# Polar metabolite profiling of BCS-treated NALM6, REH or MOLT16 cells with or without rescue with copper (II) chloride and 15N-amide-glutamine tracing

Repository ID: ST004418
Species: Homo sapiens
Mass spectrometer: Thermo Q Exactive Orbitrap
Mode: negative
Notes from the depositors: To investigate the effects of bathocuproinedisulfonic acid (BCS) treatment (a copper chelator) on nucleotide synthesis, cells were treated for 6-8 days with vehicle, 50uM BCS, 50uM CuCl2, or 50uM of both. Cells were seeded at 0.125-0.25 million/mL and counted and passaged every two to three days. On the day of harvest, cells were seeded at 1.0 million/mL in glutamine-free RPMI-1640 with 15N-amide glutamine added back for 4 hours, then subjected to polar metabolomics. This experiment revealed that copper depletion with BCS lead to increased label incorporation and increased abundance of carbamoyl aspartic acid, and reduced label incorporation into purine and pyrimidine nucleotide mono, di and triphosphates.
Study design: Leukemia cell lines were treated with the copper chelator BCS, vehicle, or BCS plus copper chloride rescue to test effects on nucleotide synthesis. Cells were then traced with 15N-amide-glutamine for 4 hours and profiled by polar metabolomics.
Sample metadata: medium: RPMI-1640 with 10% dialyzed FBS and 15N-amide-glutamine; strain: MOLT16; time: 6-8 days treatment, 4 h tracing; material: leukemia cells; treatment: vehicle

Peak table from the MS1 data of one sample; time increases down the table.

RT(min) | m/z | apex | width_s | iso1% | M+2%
6.39 | 395.995 | 8.4e5 | 6 | - | -
6.39 | 257.960 | 7.4e5 | 12 | - | -
6.39 | 813.923 | 6.6e5 | 7 | - | -
6.39 | 168.047 | 3.6e5 | 9 | - | -
6.39 | 258.875 | 2.7e5 | 7 | - | -
6.42 | 130.024 | 1.1e6 | 25 | - | -
6.42 | 262.984 | 7.0e5 | 4 | - | -
6.42 | 127.005 | 6.7e5 | 6 | - | -
6.42 | 154.997 | 5.9e5 | 12 | - | -
6.42 | 184.024 | 3.8e5 | 6 | - | -
6.42 | 307.129 | 3.6e5 | 8 | - | -
6.44 | 368.010 | 3.7e5 | 28 | - | -
6.47 | 108.005 | 4.9e5 | 12 | - | -
6.47 | 144.003 | 3.8e5 | 9 | - | -
6.47 | 260.097 | 2.8e5 | 7 | - | -
6.49 | 123.010 | 4.5e5 | 9 | - | -
6.49 | 306.962 | 3.7e5 | 8 | - | -
6.49 | 259.871 | 2.1e5 | 4 | - | -
6.51 | 257.869 | 9.7e5 | 6 | - | -
6.52 | 812.921 | 2.1e6 | 39 | 30 | 32
6.52 | 394.752 | 1.6e6 | 4 | - | -
6.52 | 154.986 | 1.3e6 | 16 | - | -
6.52 | 395.015 | 6.8e5 | 10 | - | -
6.52 | 152.986 | 6.4e5 | 9 | - | -
6.52 | 98.025 | 5.1e5 | 9 | - | -
6.52 | 74.025 | 3.8e5 | 9 | - | -
6.52 | 147.016 | 3.7e5 | 6 | - | -
6.52 | 258.008 | 3.0e5 | 10 | - | -
6.52 | 306.840 | 3.0e5 | 3 | - | -
6.52 | 123.988 | 2.9e5 | 6 | - | -
6.52 | 243.991 | 2.6e5 | 9 | - | -
6.53 | 307.002 | 6.0e5 | 10 | - | -
6.54 | 170.021 | 3.7e5 | 9 | - | -
6.54 | 242.177 | 3.2e5 | 10 | - | -
6.54 | 207.983 | 2.9e5 | 6 | - | -
6.54 | 228.020 | 2.3e5 | 6 | - | -
6.56 | 395.946 | 1.1e6 | 7 | - | -
6.56 | 395.008 | 1.0e6 | 16 | - | -
6.56 | 395.941 | 9.8e5 | 7 | - | -
6.56 | 321.985 | 8.6e5 | 6 | - | -
6.56 | 395.995 | 6.8e5 | 9 | - | -
6.56 | 395.023 | 5.7e5 | 3 | - | -
6.56 | 396.934 | 5.1e5 | 16 | - | -
6.56 | 378.970 | 4.8e5 | 4 | - | -
6.56 | 395.756 | 3.5e5 | 6 | - | -
6.56 | 244.008 | 1.7e5 | 9 | - | -
6.56 | 395.181 | 1.1e6 | 4 | - | -
6.56 | 123.996 | 5.1e5 | 12 | - | -
6.56 | 352.016 | 3.9e5 | 10 | - | -
6.56 | 166.016 | 2.7e5 | 6 | - | -
6.56 | 395.762 | 2.2e5 | 6 | - | -
6.56 | 258.012 | 1.6e5 | 10 | - | -
6.58 | 258.088 | 4.1e5 | 3 | - | -
6.59 | 112.990 | 2.4e6 | 9 | - | -
6.59 | 395.164 | 5.6e5 | 4 | - | -
6.59 | 168.014 | 4.8e5 | 12 | - | -
6.59 | 174.014 | 3.8e5 | 9 | - | -
6.59 | 196.042 | 3.0e5 | 9 | - | -
6.59 | 88.107 | 2.8e5 | 6 | - | -
6.61 | 109.042 | 2.3e6 | 6 | - | -
6.61 | 245.972 | 2.0e6 | 3 | - | -
6.61 | 274.001 | 1.7e6 | 3 | - | -
6.61 | 83.025 | 1.5e6 | 12 | - | -
6.61 | 258.092 | 1.3e6 | 4 | - | -
6.61 | 641.945 | 1.3e6 | 3 | - | -
6.61 | 625.950 | 1.3e6 | 6 | 35 | -
6.61 | 408.060 | 1.2e6 | 5 | - | -
6.61 | 365.995 | 1.1e6 | 3 | - | -
6.61 | 257.869 | 9.6e5 | 2 | - | -
6.61 | 277.991 | 9.5e5 | 10 | - | -
6.61 | 229.978 | 8.4e5 | 3 | - | -
6.61 | 390.038 | 8.0e5 | 12 | - | -
6.61 | 408.047 | 7.6e5 | 6 | - | -
6.61 | 319.003 | 7.2e5 | 3 | - | -
6.61 | 492.933 | 7.1e5 | 3 | - | -
6.61 | 410.961 | 6.8e5 | 6 | - | -
6.61 | 137.106 | 6.7e5 | 16 | - | -
6.61 | 137.037 | 6.6e5 | 10 | - | -
6.61 | 280.058 | 6.4e5 | 3 | - | -
6.61 | 366.987 | 6.3e5 | 4 | - | -
6.61 | 427.055 | 5.9e5 | 5 | - | -
6.61 | 130.016 | 5.8e5 | 6 | - | -
6.61 | 413.085 | 5.2e5 | 8 | - | -
6.61 | 363.038 | 4.9e5 | 10 | - | -
6.61 | 167.989 | 4.5e5 | 23 | - | -
6.61 | 154.982 | 4.1e5 | 19 | - | -
6.61 | 228.997 | 4.0e5 | 5 | - | -
6.61 | 86.025 | 3.9e5 | 12 | - | -
6.61 | 321.002 | 3.9e5 | 3 | - | -
6.61 | 307.129 | 3.9e5 | 4 | - | -
6.61 | 91.030 | 3.8e5 | 12 | - | -
6.61 | 97.041 | 3.6e5 | 9 | - | -
6.61 | 198.003 | 3.5e5 | 7 | - | -
6.61 | 372.958 | 3.1e5 | 18 | - | -
6.61 | 289.984 | 3.0e5 | 3 | - | -
6.61 | 279.940 | 2.6e5 | 5 | - | -
6.61 | 200.014 | 2.5e5 | 7 | - | -
6.64 | 106.042 | 8.9e5 | 9 | - | -
6.64 | 129.032 | 5.7e5 | 13 | - | -
6.64 | 139.007 | 3.3e5 | 12 | - | -
